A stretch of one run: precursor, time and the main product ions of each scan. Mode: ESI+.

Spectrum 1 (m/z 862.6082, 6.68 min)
+++ 20-100% at m/z 99.076, 115.072, 117.085, 157.102, 157.119, 175.132, 185.116, 186.119, 215.142, 233.175, 235.163, 243.152, 244.164, 273.186, 291.218, 302.208, 331.225, 360.257, 389.255, 447.289, 447.318, 487.328, 503.323, 505.336, 561.357, 563.375, 621.419, 622.424, 679.470, 737.501, 795.544, 796.545, 853.591, 858.579, 859.083, 859.579.

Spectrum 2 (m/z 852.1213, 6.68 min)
+++ 20-100% at m/z 99.077, 101.091, 108.084, 115.071, 117.088, 137.102, 157.120, 175.130, 176.130, 204.150, 224.172, 233.174, 234.176, 262.193, 291.211.
++ 5-20% at m/z 87.039, 159.136, 166.124, 195.146, 215.171, 253.202, 270.804, 271.205, 291.722, 300.731, 320.238, 320.740, 329.249, 337.107, 407.300, 417.304, 465.356, 477.038, 541.403, 737.508, 795.548.

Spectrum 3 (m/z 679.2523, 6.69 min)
+++ 20-100% at m/z 337.105, 365.137, 366.142.
++ 5-20% at m/z 338.106, 367.140.
+ 0-5% at m/z 117.083, 132.099, 137.102, 137.128, 157.118, 166.123, 175.131, 176.137, 217.104, 227.127, 233.178, 270.893, 291.215, 298.110, 335.176, 337.168, 347.249, 364.232, 366.209, 377.315, 380.248, 387.303, 408.335, 468.422, 516.844, 519.269, 607.393, 676.456, 676.980, 677.449, 677.502.

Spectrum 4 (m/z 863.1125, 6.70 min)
+++ 20-100% at m/z 81.029, 99.076, 101.092, 115.073, 117.088, 157.115, 175.130, 186.122, 206.138, 215.145, 233.175, 244.164, 272.180, 273.187, 302.203, 330.224, 331.228, 360.248, 389.259, 447.294, 447.815, 503.328, 505.331, 563.379, 621.422, 677.446, 679.458, 735.493, 737.503, 795.535, 853.578, 859.075, 859.114, 859.587, 860.083.
++ 5-20% at m/z 390.257.

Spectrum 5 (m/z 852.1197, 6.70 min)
+++ 20-100% at m/z 108.081, 115.071, 117.087, 137.103, 175.130, 204.154, 233.175, 262.191, 291.218.
++ 5-20% at m/z 87.039, 99.077, 101.091, 157.121, 159.132, 166.125, 173.115, 195.145, 200.126, 217.180, 224.165, 271.208, 291.720, 320.233, 347.211, 349.256, 349.762, 350.265, 355.070, 407.301, 425.309, 483.353, 541.400, 599.436, 657.481, 773.551, 848.425.

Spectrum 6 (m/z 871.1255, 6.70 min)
+++ 20-100% at m/z 99.076, 101.092, 117.089, 175.132, 186.119, 204.153, 215.142, 219.037, 233.172, 287.193, 302.726, 385.327, 389.239, 447.303, 523.484, 561.366, 563.377, 570.298, 580.332, 600.904, 609.727, 621.415, 623.425, 679.476, 737.055, 737.452, 737.953, 764.035, 795.544, 850.643, 864.274, 866.144, 867.070, 868.465, 869.138, 871.117.

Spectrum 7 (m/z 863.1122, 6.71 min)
+++ 20-100% at m/z 99.074, 101.092, 115.071, 117.087, 157.118, 159.136, 175.130, 186.122, 206.139, 215.143, 233.174, 244.165, 273.187, 302.209, 331.228, 360.251, 389.254, 447.290, 505.340, 563.378, 621.423, 679.460, 737.504, 795.544, 859.079, 859.586.
++ 5-20% at m/z 177.117, 274.190, 293.199, 331.733, 360.751, 445.277, 619.404, 622.422, 853.589, 861.276.

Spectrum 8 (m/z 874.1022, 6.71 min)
+++ 20-100% at m/z 874.101.
++ 5-20% at m/z 871.125, 871.617, 872.125, 872.598.
+ 0-5% at m/z 99.074, 117.088, 157.100, 157.138, 185.115, 206.137, 215.144, 233.173, 261.139, 287.189, 389.255, 390.172, 406.248, 438.286, 445.275, 447.300, 476.369, 505.338, 563.380, 564.382, 621.423, 679.464, 737.529, 738.508, 739.522, 813.944, 838.236, 853.584, 862.626, 870.605, 870.710.

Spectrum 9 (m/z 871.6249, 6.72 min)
+++ 20-100% at m/z 157.099, 159.135, 175.135, 186.122, 505.335, 563.380, 621.417, 737.503, 795.547, 871.619.
++ 5-20% at m/z 99.076, 101.092, 117.089, 117.126, 137.099, 189.058, 197.112, 215.143, 215.163, 235.161, 302.708, 328.751, 331.241, 389.269, 401.274, 447.283, 505.885, 544.363, 565.399, 604.598, 679.447, 699.514, 736.473, 738.494, 863.420, 868.668.

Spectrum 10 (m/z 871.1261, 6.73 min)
+++ 20-100% at m/z 87.038, 117.086, 157.120, 331.212, 389.253, 505.334, 563.373, 564.387, 679.452, 737.497, 795.541, 868.648, 871.125.
++ 5-20% at m/z 177.115, 233.173, 244.167, 273.194, 313.182, 325.000, 448.315, 619.398, 621.420, 624.424, 680.469, 694.440, 706.708, 737.438, 738.501, 739.513, 793.525, 796.547, 860.634, 869.596.

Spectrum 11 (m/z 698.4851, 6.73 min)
+++ 20-100% at m/z 698.486.
++ 5-20% at m/z 81.027, 87.036, 115.108, 153.085, 157.100, 171.121, 175.130, 215.146, 243.178, 247.830, 267.179, 273.186, 286.869, 306.202, 331.251, 337.099, 337.233, 351.225, 364.264, 369.259, 380.254, 385.181, 409.264, 438.291, 438.791, 467.298, 467.820, 505.310, 525.347, 525.376, 584.393, 640.483, 683.292, 696.509, 696.674.

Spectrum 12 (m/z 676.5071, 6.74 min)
+++ 20-100% at m/z 337.106, 365.136.
++ 5-20% at m/z 115.110, 117.088, 173.150, 175.129, 338.109, 366.136.
+ 0-5% at m/z 101.100, 108.086, 115.074, 137.104, 157.120, 158.983, 162.997, 174.154, 233.173, 234.829, 237.151, 243.157, 249.175, 271.204, 291.217, 307.270, 349.257, 361.268, 365.080, 407.299, 523.379, 657.087, 673.120, 673.792.

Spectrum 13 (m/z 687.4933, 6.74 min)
+++ 20-100% at m/z 108.082, 115.108, 117.086, 173.153, 175.132, 214.156, 233.174, 243.177, 685.436.
++ 5-20% at m/z 79.057, 81.022, 99.074, 101.089, 115.074, 137.104, 157.119, 159.133, 176.128, 195.145, 204.153, 216.167, 231.196, 235.226, 272.199, 291.210, 292.220, 337.096, 339.145, 347.283, 349.256, 387.272, 429.283, 445.320, 482.381, 485.349, 685.508.

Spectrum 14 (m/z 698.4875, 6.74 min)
+++ 20-100% at m/z 698.486.
++ 5-20% at m/z 81.026, 215.147, 233.174, 337.101, 380.248, 438.295.
+ 0-5% at m/z 173.147, 185.133, 206.142, 207.147, 213.122, 231.192, 243.175, 267.179, 272.197, 283.194, 305.865, 343.233, 367.257, 429.281, 466.290, 467.295, 477.358, 487.319, 496.330, 503.360, 621.410, 659.480, 672.392, 677.454, 694.589, 695.200, 696.018, 696.401, 696.511.

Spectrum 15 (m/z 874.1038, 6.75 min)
+++ 20-100% at m/z 874.104.
++ 5-20% at m/z 871.128, 871.619, 872.119, 872.595.
+ 0-5% at m/z 87.042, 117.089, 157.120, 175.131, 186.122, 215.144, 244.162, 264.185, 291.221, 302.209, 302.710, 331.230, 387.238, 389.262, 447.295, 505.340, 561.360, 563.370, 564.385, 621.418, 622.433, 679.400, 679.456, 680.464, 737.500, 862.619, 863.107, 863.608, 870.155, 870.958, 871.732.

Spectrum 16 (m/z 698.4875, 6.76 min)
+++ 20-100% at m/z 698.484.
++ 5-20% at m/z 695.997, 696.513.
+ 0-5% at m/z 117.093, 173.154, 185.127, 194.908, 197.110, 214.156, 215.144, 231.190, 233.177, 235.159, 243.165, 244.165, 247.825, 267.180, 271.124, 283.258, 286.863, 306.217, 331.217, 337.105, 351.234, 380.760, 385.182, 409.267, 420.289, 438.290, 438.788, 456.324, 467.298, 472.789, 525.350, 545.365.

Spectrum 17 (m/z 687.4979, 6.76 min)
+++ 20-100% at m/z 81.024, 99.076, 101.091, 108.079, 115.108, 117.087, 137.105, 173.152, 175.131, 185.135, 214.156, 231.200, 233.169, 243.177, 249.201, 291.216, 301.214, 685.429.
++ 5-20% at m/z 123.075, 157.118, 166.126, 174.156, 204.155, 216.169, 234.181, 289.231, 330.237, 337.122, 347.280, 349.249, 359.255, 370.372, 429.295, 551.904, 679.475, 685.555.

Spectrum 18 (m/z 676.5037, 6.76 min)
+++ 20-100% at m/z 117.087, 337.106, 365.136.
++ 5-20% at m/z 115.108, 173.150, 175.131, 233.169, 291.216, 338.105, 366.140.
+ 0-5% at m/z 99.072, 105.033, 116.110, 118.089, 137.099, 158.122, 173.115, 174.156, 195.136, 203.165, 231.191, 243.096, 278.258, 292.253, 297.048, 307.962, 311.189, 335.184, 336.771, 350.719, 407.302, 450.464, 529.445, 581.381, 603.245, 609.746.

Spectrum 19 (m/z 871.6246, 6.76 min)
+++ 20-100% at m/z 233.174, 331.228, 447.293, 505.341, 563.382, 795.555, 868.644, 871.621.
++ 5-20% at m/z 115.069, 117.088, 159.138, 177.115, 186.117, 206.136, 215.176, 262.191, 273.185, 302.209, 310.207, 389.254, 418.808, 445.271, 446.036, 449.266, 456.755, 488.324, 555.165, 601.280, 677.452, 679.454, 680.466, 737.496, 796.554, 866.040, 869.137, 869.646.

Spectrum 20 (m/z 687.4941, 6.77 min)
+++ 20-100% at m/z 81.026, 99.077, 108.082, 115.071, 115.108, 117.087, 137.105, 166.124, 173.151, 174.156, 175.132, 185.133, 214.154, 231.193, 233.173, 243.178, 272.197, 685.437.
++ 5-20% at m/z 87.037, 100.081, 116.110, 118.090, 119.092, 146.110, 176.133, 234.183, 253.187, 269.719, 272.699, 291.214, 301.219, 309.224, 330.239, 371.243, 425.318, 564.379.

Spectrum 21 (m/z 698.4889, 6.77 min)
+++ 20-100% at m/z 698.486.
++ 5-20% at m/z 696.510.
+ 0-5% at m/z 99.074, 115.963, 173.153, 185.130, 186.125, 214.156, 231.193, 243.174, 247.826, 255.156, 318.237, 344.894, 380.246, 389.258, 409.265, 438.282, 447.305, 458.812, 467.309, 505.335, 563.365, 619.892, 679.464, 695.332, 696.009, 696.035, 696.803.

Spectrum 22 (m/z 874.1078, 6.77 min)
+++ 20-100% at m/z 874.105.
++ 5-20% at m/z 101.091, 871.118, 871.628.
+ 0-5% at m/z 117.085, 136.081, 175.126, 186.124, 215.148, 217.105, 244.166, 273.186, 311.211, 331.208, 360.252, 371.243, 378.903, 389.263, 407.304, 418.342, 447.290, 448.294, 471.258, 499.424, 506.342, 621.413, 671.458, 680.498, 681.459, 737.509, 795.531, 853.590, 869.036, 870.662, 872.111, 872.151.

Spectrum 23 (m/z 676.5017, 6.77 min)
+++ 20-100% at m/z 117.087, 337.106, 365.135.
++ 5-20% at m/z 115.108, 173.151, 175.129, 338.110, 366.136.
+ 0-5% at m/z 99.076, 101.090, 115.075, 116.073, 118.092, 160.994, 174.152, 176.138, 197.119, 219.020, 231.193, 232.193, 233.173, 233.907, 243.100, 249.124, 251.042, 252.190, 269.226, 279.193, 291.211, 292.222, 407.308, 426.386, 468.763, 517.278, 607.393, 655.670.

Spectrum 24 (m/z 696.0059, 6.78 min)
+++ 20-100% at m/z 97.059, 109.090, 115.075, 115.106, 185.135, 186.123, 195.146, 203.095, 214.160, 233.175, 236.091, 248.152, 272.206, 273.204, 287.142, 331.234, 342.720, 380.244, 381.115, 389.240, 398.750, 399.379, 423.316, 496.335, 496.829, 503.350, 559.366, 612.411, 621.411, 647.409, 661.445, 687.997, 688.495, 693.522, 693.567, 696.016.

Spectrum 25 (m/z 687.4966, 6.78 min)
+++ 20-100% at m/z 108.081, 115.071, 115.108, 117.087, 137.104, 173.151, 175.130, 185.131, 214.154, 231.197, 233.176, 243.174, 272.199, 301.221.
++ 5-20% at m/z 81.024, 99.076, 101.089, 116.109, 157.122, 159.132, 176.136, 186.122, 195.146, 204.154, 215.158, 224.173, 255.152, 262.193, 272.698, 291.216, 349.262, 369.267, 487.330, 621.415, 679.452, 685.436.

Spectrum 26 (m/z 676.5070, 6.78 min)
+++ 20-100% at m/z 117.086, 337.105, 365.136.
++ 5-20% at m/z 115.107, 173.151, 175.131, 291.212, 338.113, 366.139.
+ 0-5% at m/z 87.039, 97.094, 99.074, 101.089, 115.066, 116.072, 116.110, 118.090, 135.096, 161.955, 173.111, 174.156, 176.132, 189.146, 206.138, 231.216, 233.173, 255.123, 285.244, 292.220, 301.176, 302.095, 329.124, 365.664, 407.300, 609.961, 660.036.

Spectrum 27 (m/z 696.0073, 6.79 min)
+++ 20-100% at m/z 81.025, 99.074, 108.079, 117.088, 173.149, 177.128, 186.141, 215.159, 243.176, 247.167, 267.844, 299.060, 301.235, 307.040, 331.226, 365.132, 369.271, 380.255, 380.758, 388.283, 393.204, 409.267, 467.821, 495.825, 505.329, 525.349, 543.391, 641.442, 655.329, 672.138, 687.990, 693.614, 694.451, 696.003.
++ 5-20% at m/z 241.167, 435.228.

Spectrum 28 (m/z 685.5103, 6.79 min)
+++ 20-100% at m/z 81.026, 115.071, 115.107, 117.086, 159.135, 173.152, 175.129, 185.135, 214.154, 231.191, 233.171, 243.173.
++ 5-20% at m/z 101.094, 137.104, 157.111, 166.126, 173.115, 174.154, 176.146, 232.163, 239.919, 272.194, 289.242, 337.103, 367.273, 368.147, 371.238, 407.294, 428.317, 440.358, 473.993, 487.339, 649.439, 659.473, 683.461, 683.981.

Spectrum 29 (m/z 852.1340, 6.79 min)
+++ 20-100% at m/z 115.072, 117.087, 137.105, 157.119, 166.126, 175.131, 195.149, 204.155, 233.173, 262.197, 291.218, 349.258.
++ 5-20% at m/z 87.034, 99.074, 101.091, 108.081, 118.088, 133.078, 159.139, 176.128, 215.161, 224.170, 231.160, 251.186, 271.203, 282.213, 291.718, 320.235, 347.241, 367.271, 416.802, 483.351, 484.355, 541.400, 599.446, 715.524.

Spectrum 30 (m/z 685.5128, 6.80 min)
+++ 20-100% at m/z 81.026, 99.076, 108.083, 115.073, 115.108, 117.088, 173.151, 175.133, 185.133, 214.153, 231.191, 233.173, 243.174, 272.197.
++ 5-20% at m/z 87.039, 118.092, 137.103, 157.124, 166.124, 174.162, 176.135, 195.145, 204.154, 217.107, 289.239, 291.218, 301.216, 307.245, 330.238, 347.302, 349.272, 366.136, 371.240, 407.296, 487.324, 682.570.

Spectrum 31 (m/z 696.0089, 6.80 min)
+++ 20-100% at m/z 81.026, 99.079, 109.086, 115.108, 117.084, 157.118, 173.152, 175.133, 185.137, 186.123, 196.129, 214.155, 215.142, 233.176, 243.175, 302.215, 337.098, 351.723, 359.192, 380.746, 399.255, 409.271, 429.284, 438.290, 456.832, 466.293, 467.811, 487.319, 522.875, 543.396, 563.384, 633.979, 689.507, 693.474, 693.575, 696.003.

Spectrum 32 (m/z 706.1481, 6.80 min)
+++ 20-100% at m/z 365.135.
++ 5-20% at m/z 87.042, 115.106, 157.121, 173.150, 175.128, 176.136, 233.172, 283.259, 366.138, 703.506.
+ 0-5% at m/z 117.085, 155.000, 169.085, 174.140, 177.116, 204.158, 206.138, 227.199, 286.977, 291.178, 310.854, 313.158, 326.304, 337.113, 366.442, 381.952, 438.299, 445.262, 445.327, 551.498, 589.358, 611.925, 621.418, 679.450, 704.448.

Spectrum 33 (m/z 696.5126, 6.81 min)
+++ 20-100% at m/z 81.028, 115.107, 117.086, 137.101, 157.100, 166.108, 173.152, 214.153, 215.139, 229.149, 231.195, 244.175, 267.178, 272.199, 305.872, 322.195, 337.100, 385.796, 389.257, 411.279, 438.299, 447.292, 466.305, 467.815, 503.358, 505.325, 523.440, 524.351, 551.898, 554.366, 554.865, 584.915, 679.779, 693.491, 694.529, 694.967.

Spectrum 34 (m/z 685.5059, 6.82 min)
+++ 20-100% at m/z 81.025, 101.092, 108.081, 115.070, 115.110, 117.087, 118.089, 173.153, 175.133, 185.132, 214.153, 231.196, 233.173, 243.174, 262.192, 272.198, 349.264, 429.279.
++ 5-20% at m/z 87.041, 99.076, 166.128, 185.101, 232.190, 234.178, 269.711, 270.221, 289.233, 291.217, 301.712, 330.237, 337.102, 365.117, 369.261, 380.241, 425.306, 485.342.

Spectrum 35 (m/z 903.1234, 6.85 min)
+++ 20-100% at m/z 900.146, 901.608, 903.118.
++ 5-20% at m/z 81.025, 93.060, 102.098, 157.122, 174.121, 175.131, 182.026, 186.127, 195.143, 214.146, 231.055, 249.118, 291.715, 295.144, 330.718, 353.998, 354.723, 359.240, 395.285, 402.321, 404.033, 447.281, 561.370, 566.291, 621.418, 623.424, 881.177, 894.338, 899.623, 899.664, 899.958, 900.668, 901.012.

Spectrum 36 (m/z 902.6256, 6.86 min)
+++ 20-100% at m/z 902.623.
++ 5-20% at m/z 621.415, 900.147, 900.659.
+ 0-5% at m/z 101.057, 145.046, 157.095, 161.115, 175.132, 177.112, 233.175, 244.165, 256.191, 270.707, 289.150, 317.902, 330.712, 371.086, 388.264, 406.898, 425.307, 447.288, 505.337, 559.354, 563.381, 605.063, 606.386, 631.484, 679.476, 736.498, 738.511, 772.446, 790.243, 795.527, 819.665, 899.139.

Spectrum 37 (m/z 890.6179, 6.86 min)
+++ 20-100% at m/z 157.118, 175.132, 215.153, 233.173, 244.165, 273.188, 302.209, 360.252, 389.776, 505.332, 621.420, 887.585, 888.094, 888.589.
++ 5-20% at m/z 87.038, 99.075, 101.094, 115.073, 117.087, 185.115, 186.117, 272.196, 282.193, 330.223, 331.226, 389.268, 447.298, 523.487, 563.390, 679.474, 737.528, 793.529, 795.547, 796.548, 853.595, 889.098.

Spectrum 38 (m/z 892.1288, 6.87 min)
+++ 20-100% at m/z 87.038, 99.076, 101.092, 117.087, 157.123, 159.136, 175.130, 185.117, 186.123, 214.135, 233.177, 243.154, 244.162, 264.180, 272.176, 273.185, 291.216, 302.209, 389.273, 418.282, 445.281, 447.305, 476.332, 505.339, 505.860, 563.367, 619.401, 621.423, 677.442, 679.471, 737.513, 851.566, 853.577, 888.102, 888.602, 889.104.

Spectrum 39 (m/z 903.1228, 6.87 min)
+++ 20-100% at m/z 901.611, 903.124.
++ 5-20% at m/z 900.139, 900.649, 901.155.
+ 0-5% at m/z 99.038, 115.074, 153.085, 175.131, 195.149, 215.144, 233.174, 233.200, 273.185, 302.207, 303.214, 320.175, 360.254, 375.934, 389.249, 442.251, 447.291, 455.312, 498.879, 503.321, 505.329, 563.389, 564.377, 584.386, 678.449, 679.476, 699.476, 853.597, 856.596, 899.615, 899.947.

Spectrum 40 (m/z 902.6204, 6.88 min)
+++ 20-100% at m/z 902.623.
++ 5-20% at m/z 175.131, 900.143, 900.645.
+ 0-5% at m/z 99.075, 101.092, 117.084, 118.091, 119.949, 157.099, 158.129, 179.071, 186.129, 215.143, 217.048, 244.172, 302.212, 331.227, 389.259, 418.300, 505.326, 514.907, 563.389, 621.433, 679.483, 737.477, 738.557, 792.561, 795.546, 853.619, 854.579, 864.403, 892.635, 899.144, 899.619, 899.683.

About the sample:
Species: Homo sapiens
MS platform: maXis
Sample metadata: material: skin; clinical group: healthy
Project: DrugMetabolism
